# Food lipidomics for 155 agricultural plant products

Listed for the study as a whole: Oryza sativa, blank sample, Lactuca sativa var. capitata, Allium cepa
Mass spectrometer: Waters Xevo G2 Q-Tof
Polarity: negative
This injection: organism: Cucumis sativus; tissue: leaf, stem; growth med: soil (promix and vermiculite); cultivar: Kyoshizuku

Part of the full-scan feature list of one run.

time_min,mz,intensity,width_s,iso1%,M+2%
5.15,826.5660,2.2e2,3,-,-
5.15,805.5891,2.1e2,4,-,-
5.16,139.0499,3.3e2,3,-,-
5.16,672.4663,2.7e2,2,-,-
5.16,875.6347,2.6e2,3,-,-
5.16,670.4657,2.4e2,2,-,-
5.16,894.6237,4.6e2,4,-,-
5.16,627.5498,3.8e2,3,-,-
5.17,867.5976,6.9e2,2,-,-
5.17,869.6026,4.6e2,2,-,-
5.17,1067.5298,4.4e2,2,-,-
5.17,599.5357,3.3e2,2,-,-
5.17,833.6078,2.9e2,3,-,-
5.17,611.5754,3.4e2,2,-,-
5.17,692.4296,2.8e2,4,-,-
5.17,1036.5538,2.5e2,2,-,-
5.17,124.0523,2.3e2,1,-,-
5.17,771.5850,2.1e2,2,-,-
5.18,802.6334,7.9e2,2,-,-
5.18,856.6036,6.8e2,8,-,-
5.18,800.5558,4.2e2,6,-,-
5.18,849.6315,2.1e2,2,-,-
5.18,199.8052,5.8e2,4,-,-
5.18,1010.5364,2.5e2,4,-,-
5.19,767.5730,5.3e2,2,-,-
5.19,142.8852,2.1e2,7,-,-
5.20,803.6476,5.5e2,4,-,-
5.21,1000.5629,7.6e2,4,-,-
5.21,979.5545,5.9e2,12,-,-
5.21,961.5557,5.6e2,3,-,-
5.21,985.5395,4.8e2,11,-,-
5.21,1012.5924,3.8e2,6,-,-
5.21,322.7200,3.2e2,13,-,-
5.21,1009.4498,2.3e2,9,-,-
5.22,1071.3863,5.5e2,7,-,-
5.22,199.8086,4.8e2,7,-,-
5.22,219.8476,4.5e2,13,-,-
5.22,958.5532,3.8e2,9,-,-
5.22,1009.5424,3.8e2,5,-,-
5.22,1060.5879,3.2e2,6,-,-
5.22,1075.7020,2.9e2,7,-,-
5.22,932.5029,2.7e2,11,-,-
5.22,180.8618,1.9e2,8,-,-
5.24,1038.4629,6.2e2,10,51,-
5.24,1096.4957,3.8e2,6,-,-
5.24,984.5456,2.7e2,9,-,-
5.24,255.8260,2.4e2,8,-,-
5.26,1083.4101,5.7e2,7,71,-
5.26,1014.5795,5.4e2,7,-,-
5.26,1079.4161,5.4e2,8,73,-
5.26,1100.6000,2.3e2,8,-,-
5.28,1031.5494,4.7e2,8,-,-
5.28,1056.5518,4.3e2,10,-,-
5.28,1018.5419,2.2e2,11,-,-
5.30,1009.4746,5.5e2,7,-,-
5.30,935.5139,4.5e2,9,-,-
5.30,1072.3902,3.2e2,8,80,-
5.33,1005.5353,6.5e2,10,-,-
5.33,1025.5613,5.6e2,6,-,-
5.33,1008.5379,4.2e2,6,-,-
5.33,1049.5298,3.2e2,8,-,-
5.35,1022.5213,7.7e2,8,-,-
5.35,1026.5780,6.3e2,11,-,-
5.35,992.5461,5.2e2,10,66,-
5.35,1024.5483,3.9e2,4,-,-
5.35,961.5345,3.2e2,9,-,-
5.35,320.7212,3.0e2,12,-,-
5.35,980.5554,2.6e2,12,-,-
5.35,1013.5472,2.6e2,12,-,-
5.35,963.5538,2.5e2,10,-,-
5.35,1069.5847,2.1e2,14,-,-
5.37,1001.5460,7.5e2,6,-,-
5.37,1003.6744,5.7e2,5,-,-
5.37,1431.0505,4.0e2,5,-,-
5.37,1048.5842,2.9e2,9,-,-
5.38,990.4973,3.7e2,4,-,-
5.39,654.6118,4.5e2,3,-,-
5.39,1015.5643,3.7e2,14,-,-
5.41,717.6007,7.7e2,3,44,-
5.41,840.5841,7.4e2,10,76,-
5.41,800.5479,7.1e2,7,-,-
5.41,106.0432,3.3e2,4,-,-
5.41,694.4631,2.9e2,5,-,-
5.41,1013.5913,2.7e2,4,-,-
5.41,134.8969,2.7e2,4,-,-
5.42,695.4665,5.3e2,6,-,-
5.42,144.8830,3.5e2,8,-,-
5.42,843.5922,3.2e2,5,-,-
5.42,987.6839,3.2e2,5,-,-
5.42,485.2869,2.4e2,6,-,-
5.42,830.6120,2.2e2,7,-,-
5.43,864.6508,7.7e2,5,24,-
5.43,884.6378,7.2e2,5,-,-
5.43,986.6545,5.0e2,8,-,-
5.43,940.6747,3.0e2,2,-,-
5.43,856.5989,3.0e2,3,-,-
5.43,890.6806,5.8e2,4,-,-
5.43,996.5913,3.0e2,2,-,-
5.43,969.5462,2.7e2,6,-,-
5.44,1000.5545,4.3e2,2,-,-
5.44,691.4359,4.1e2,5,-,-
5.44,701.6077,3.9e2,2,-,-
5.44,913.6762,3.2e2,5,-,-
5.44,144.9251,2.4e2,5,-,-
5.45,693.4601,7.0e2,6,-,-
5.45,672.5733,6.3e2,4,-,-
5.45,909.7013,5.2e2,3,-,-
5.45,910.6980,5.0e2,3,-,-
5.45,1002.7433,4.9e2,3,-,-
5.45,1004.5508,2.5e2,7,-,-
5.45,197.8063,2.3e2,7,-,-
5.46,842.5897,5.7e2,5,-,-
5.46,909.6850,4.4e2,3,-,-
5.46,752.6212,3.5e2,4,-,-
5.46,751.6374,3.4e2,4,-,-
5.46,938.6595,3.4e2,5,-,-
5.46,142.8836,2.6e2,7,-,-
5.46,942.5988,2.0e2,4,-,-
5.47,695.4757,4.8e2,4,-,-
5.47,924.6330,4.1e2,4,-,-
5.47,939.6730,3.9e2,4,-,-
5.47,101.9341,2.1e2,6,-,-
5.48,829.6034,4.2e2,5,-,-
5.48,800.5549,4.0e2,6,-,-
5.48,952.5349,3.7e2,5,-,-
5.48,854.6010,3.9e2,9,-,-
5.48,136.0525,2.7e2,6,-,-
5.49,671.4697,7.1e2,11,62,-
5.49,923.6469,5.1e2,2,-,-
5.49,856.6139,4.4e2,3,-,-
5.49,783.6015,4.2e2,3,-,-
5.49,148.0537,3.7e2,2,-,-
5.49,322.7097,3.0e2,2,-,-
5.50,801.5807,6.8e2,2,-,-
5.50,1077.7317,4.8e2,2,-,-
5.50,803.5931,3.5e2,2,-,-
5.50,1011.5704,2.2e2,3,-,-
5.50,828.6006,4.5e2,8,-,-
5.50,1049.7412,3.6e2,4,-,-
5.51,922.6490,5.5e2,2,-,-
5.51,299.2029,4.9e2,2,-,-
5.51,841.5847,4.2e2,1,78,-
5.51,1049.7310,3.5e2,3,-,-
5.52,410.4133,7.9e2,3,-,-
5.52,941.7132,2.8e2,4,-,-
5.52,322.7149,2.2e2,3,-,-
5.52,956.6725,2.2e2,5,-,-
5.52,559.4770,4.0e2,3,-,-
5.52,1071.7184,3.8e2,4,92,-
5.53,1011.5846,4.2e2,6,-,-
5.53,970.6805,3.7e2,3,-,-
5.55,993.5989,2.8e2,6,-,-
5.56,1031.5513,6.4e2,6,58,-
5.56,992.5382,5.7e2,6,-,-
5.56,1009.5621,5.3e2,6,-,-
5.56,991.5580,5.3e2,4,-,-
5.56,1033.5826,4.2e2,6,-,-
5.56,1055.5060,3.9e2,6,-,-
5.56,939.8026,3.0e2,4,-,-
5.58,1014.5604,6.4e2,3,-,-
5.58,1016.5685,4.0e2,6,-,-
5.58,962.5430,3.6e2,6,-,-
5.58,980.5650,3.5e2,7,-,-
5.58,936.5394,2.8e2,6,-,-
5.58,1045.5835,2.2e2,7,49,-
5.59,571.4993,7.8e2,8,-,-
5.59,961.5581,6.0e2,6,-,-
5.59,481.4631,5.8e2,7,-,-
5.59,1026.5628,4.2e2,5,-,-
5.59,134.8960,4.1e2,5,-,-
5.59,958.5437,3.9e2,4,-,-
5.59,1075.5964,2.0e2,6,-,-
5.61,197.8055,7.5e2,6,-,-
5.61,990.5720,7.4e2,6,-,-
5.61,195.8137,6.2e2,9,-,-
5.61,1013.5711,4.3e2,10,-,-
5.61,144.8839,3.4e2,16,-,-
5.61,1096.4807,2.9e2,5,-,-
5.61,221.8435,2.4e2,5,-,-
5.61,136.8923,2.0e2,8,-,-
5.62,938.6896,4.4e2,11,-,-
5.62,672.4661,3.3e2,3,-,-
5.62,963.5479,2.8e2,5,-,-
5.63,1021.5545,4.0e2,9,-,-
5.65,899.6492,4.9e2,6,-,-
5.65,884.6552,4.6e2,11,-,-
5.65,671.4752,4.4e2,11,-,-
5.65,199.8090,4.2e2,8,-,-
5.65,950.7214,2.9e2,5,-,-
5.67,714.6162,4.5e2,7,-,-
5.67,638.5961,3.7e2,5,-,-
5.69,769.6426,6.4e2,5,-,-
5.69,481.4628,5.2e2,9,-,-
5.72,951.5159,2.9e2,8,-,-
5.72,148.0511,2.4e2,14,-,-
5.75,559.4769,7.1e2,6,-,-
5.75,870.6165,6.5e2,17,-,-
5.75,671.4684,5.1e2,12,-,-
5.75,1027.7504,4.3e2,10,-,-
5.75,818.5193,3.2e2,8,-,-
5.75,844.6039,2.0e2,13,-,-
5.78,669.4579,7.0e2,26,-,-
5.78,299.2011,4.9e2,14,-,-
5.78,892.6153,4.3e2,7,-,-
5.78,976.7503,3.0e2,9,-,-
5.78,955.7273,2.8e2,10,-,-
5.78,286.7606,2.5e2,10,-,-
5.78,320.7172,2.1e2,4,-,-
5.81,827.6194,4.7e2,6,-,-
5.82,693.4487,4.2e2,11,-,-
5.82,856.6176,2.9e2,5,-,-
5.83,981.7137,5.4e2,4,-,-
5.83,925.5597,3.4e2,3,-,-
5.83,1051.7428,2.1e2,6,-,-
5.84,694.4541,3.7e2,11,-,-
5.84,898.6571,3.5e2,3,-,-
5.85,558.4786,3.9e2,4,-,-
5.85,899.6527,3.2e2,2,-,-
5.85,876.6301,3.3e2,2,-,-
5.86,870.6285,6.5e2,10,-,-
5.87,1069.7137,3.8e2,2,75,-
5.87,850.6301,3.7e2,5,-,-
5.87,716.6219,2.2e2,3,-,-
5.87,159.9750,2.1e2,9,-,-
5.87,320.7234,4.3e2,2,-,-
5.87,797.6273,2.6e2,5,-,-
5.87,953.5354,2.2e2,1,-,-
5.87,533.4617,1.9e2,3,-,-
5.88,939.5554,5.7e2,4,-,-
5.88,299.2052,4.8e2,4,-,-
5.88,576.5119,2.6e2,2,-,-
5.88,136.0496,2.4e2,4,-,-
5.88,897.6809,2.0e2,2,-,-
5.88,715.6243,5.4e2,4,-,-
5.88,886.6485,2.8e2,4,-,-
5.88,770.6444,2.1e2,2,-,-
5.88,884.6394,4.1e2,3,-,-
5.88,322.7124,4.1e2,3,-,-
5.89,691.4369,7.5e2,15,-,-
5.89,699.6362,7.3e2,3,-,-
5.89,796.6375,3.8e2,2,-,-
5.89,768.6501,3.6e2,4,-,-
5.89,752.6598,2.3e2,2,-,-
5.89,800.5597,6.8e2,2,-,-
5.89,874.6482,6.7e2,5,-,-
5.89,766.6744,5.3e2,2,-,-
5.89,952.6862,4.5e2,2,-,-
5.89,197.8129,3.1e2,7,-,-
5.89,142.8823,2.7e2,15,-,-
5.89,896.6817,2.4e2,3,-,-
5.89,892.6846,2.2e2,2,-,-
5.90,869.6222,5.9e2,6,-,-
5.90,575.5085,5.7e2,3,-,-
5.90,823.5314,3.2e2,3,-,-
5.91,901.7274,5.6e2,3,-,-
5.91,912.6609,2.8e2,3,-,-
5.91,134.0382,2.4e2,3,-,-
5.91,144.8800,5.1e2,2,-,-
5.91,893.6281,2.7e2,2,-,-
5.91,134.8971,1.9e2,5,-,-
5.92,852.6991,3.6e2,5,-,-
5.92,724.6610,3.2e2,4,-,-
5.92,1013.6785,2.4e2,5,-,-
5.92,1030.7407,2.1e2,4,-,-
5.93,195.8089,5.5e2,7,-,-
5.93,951.5206,3.4e2,5,-,-
5.93,697.4796,2.8e2,5,-,-
5.94,826.6149,7.4e2,4,60,-
5.94,665.6271,6.8e2,4,-,-
5.94,748.6543,6.1e2,5,-,-
5.94,891.6858,2.9e2,6,-,-
5.94,808.6314,2.1e2,4,-,-
5.95,889.6727,7.7e2,4,-,-
5.97,779.6607,7.8e2,3,-,-
5.97,762.5920,7.0e2,5,-,-
5.97,778.6723,3.6e2,6,-,-
5.97,763.5799,3.2e2,5,-,-
5.97,672.4631,2.7e2,9,-,-
5.98,868.6033,7.9e2,7,66,-
5.98,792.6113,6.1e2,5,54,-
5.98,902.6600,2.5e2,3,-,-
5.99,299.2088,5.8e2,3,-,-
5.99,900.6712,5.6e2,5,-,-
5.99,672.4750,4.8e2,3,-,-
5.99,485.2931,2.4e2,2,-,-
6.00,1044.7118,4.8e2,4,-,-
6.00,692.4322,2.4e2,5,-,-
6.00,876.6540,2.0e2,2,-,-
6.00,901.6504,7.0e2,1,-,-
6.00,856.6303,5.7e2,2,-,-
6.00,823.6307,3.8e2,5,-,-
6.00,800.5535,1.9e2,2,-,-
6.01,948.7229,6.8e2,3,-,-
6.01,912.6807,3.4e2,6,-,-
6.01,841.5767,3.0e2,2,-,-
6.01,862.6498,2.1e2,4,-,-
6.01,780.6053,7.5e2,3,-,-
6.01,923.7063,3.8e2,3,-,-
6.01,982.6788,2.1e2,3,-,-
6.01,320.7180,2.6e2,6,-,-
6.01,1045.7230,2.5e2,4,-,-
6.01,121.0418,2.4e2,6,-,-
6.01,885.7415,2.2e2,3,-,-
6.01,122.0348,2.0e2,3,-,-
6.02,124.0501,3.6e2,3,-,-
6.02,840.5949,3.2e2,4,-,-
6.03,871.6830,2.4e2,6,-,-
6.04,144.8819,3.4e2,5,-,-
6.04,927.5654,3.1e2,2,-,-
6.04,587.5057,2.5e2,3,-,-
6.05,692.4506,4.4e2,5,-,-
6.05,159.9783,1.9e2,9,-,-
6.05,894.6243,5.2e2,3,-,-
6.05,889.6476,3.1e2,7,66,-
6.05,322.7161,3.1e2,3,-,-
6.05,952.5169,2.0e2,6,-,-
6.06,874.6430,4.9e2,11,-,-
6.06,829.6392,4.5e2,7,-,-
6.06,849.6242,3.0e2,5,-,-
6.06,911.6122,2.9e2,7,-,-
6.07,983.7308,3.1e2,3,-,-
6.07,1081.7609,2.4e2,9,-,-
6.07,968.5227,2.1e2,5,-,-
6.08,692.4382,3.7e2,4,-,-
6.08,123.0582,3.5e2,2,-,-
6.08,517.4664,3.0e2,3,-,-
6.08,148.0543,2.6e2,3,-,-
6.09,1441.9010,6.2e2,9,-,-
6.09,696.4754,2.1e2,7,-,-
6.10,742.6443,3.6e2,3,-,-
6.10,856.6060,2.7e2,6,-,-
6.11,860.6597,4.0e2,5,-,-
6.11,780.6241,2.1e2,3,-,-
6.13,820.6136,7.9e2,4,-,-
6.13,599.5265,5.7e2,3,-,-
6.13,510.5031,3.6e2,5,-,-
6.13,734.6279,2.3e2,4,-,-
6.13,732.6377,6.1e2,5,-,-
6.13,759.6449,1.9e2,7,-,-
6.14,937.5428,5.9e2,7,-,-
6.14,195.8113,4.7e2,10,-,-
6.14,600.5390,2.1e2,11,-,-
6.17,589.5167,5.4e2,6,-,-
6.17,872.6698,3.6e2,5,-,-
6.17,672.4683,3.4e2,7,-,-
6.17,199.8077,3.3e2,5,-,-
6.17,954.5197,2.4e2,3,-,-
6.17,876.6566,4.0e2,8,-,-
6.17,667.6371,2.8e2,5,-,-
6.17,1006.7530,2.6e2,4,-,-
6.17,142.8796,2.4e2,4,-,-
6.17,824.6378,2.0e2,4,-,-
6.19,851.6365,6.7e2,5,-,-
6.19,912.7062,4.0e2,5,-,-
6.19,873.6750,2.8e2,6,-,-
6.19,1066.7406,2.4e2,5,70,-
6.20,793.6731,6.4e2,5,-,-
6.20,741.6415,5.6e2,4,-,-
6.21,850.6475,6.0e2,4,-,-
6.21,792.6888,5.6e2,5,-,-
6.21,822.6447,5.3e2,3,-,-
6.21,839.6572,4.1e2,4,-,-
6.21,938.5264,3.6e2,5,-,-
6.21,823.6649,3.3e2,6,-,-
6.21,692.4484,2.6e2,6,-,-
6.21,825.6259,2.4e2,5,-,-
6.21,784.6614,2.0e2,5,-,-
6.23,136.0532,2.8e2,3,-,-
6.23,800.5239,1.9e2,4,-,-
6.24,937.5323,3.5e2,2,-,-
6.24,180.8433,7.4e2,2,-,-
6.24,762.5887,2.7e2,4,-,-
6.24,320.7216,2.2e2,4,-,-
6.25,959.7441,4.2e2,7,-,-
6.25,588.5075,2.7e2,2,-,-
6.25,195.8142,5.7e2,3,-,-
6.25,851.6482,2.8e2,3,-,-
6.25,150.0709,2.5e2,1,-,-
6.25,585.4885,1.9e2,2,-,-
6.26,950.6294,3.4e2,1,-,-
6.26,106.0415,3.2e2,1,-,-
6.26,697.4761,3.1e2,3,-,-
6.26,696.4618,2.9e2,2,-,-
6.26,593.5393,2.3e2,2,-,-
6.26,794.6865,2.2e2,4,-,-
6.26,322.7224,2.0e2,2,-,-
6.26,691.4375,7.7e2,9,40,-
6.26,938.5400,4.6e2,4,-,-
6.26,961.7289,4.2e2,3,70,-
6.26,934.7139,3.7e2,3,-,-
6.26,939.5272,3.6e2,3,-,-
6.26,127.0505,2.6e2,6,-,-
6.26,121.0421,2.6e2,3,-,-
6.26,960.7478,2.1e2,2,-,-
6.27,1029.7664,6.8e2,4,72,-
6.27,699.5012,2.6e2,3,-,-
6.27,825.6329,2.4e2,2,-,-
6.27,1461.9148,2.1e2,2,-,-
6.27,903.6560,3.8e2,2,-,-
6.27,842.6681,3.0e2,2,-,-
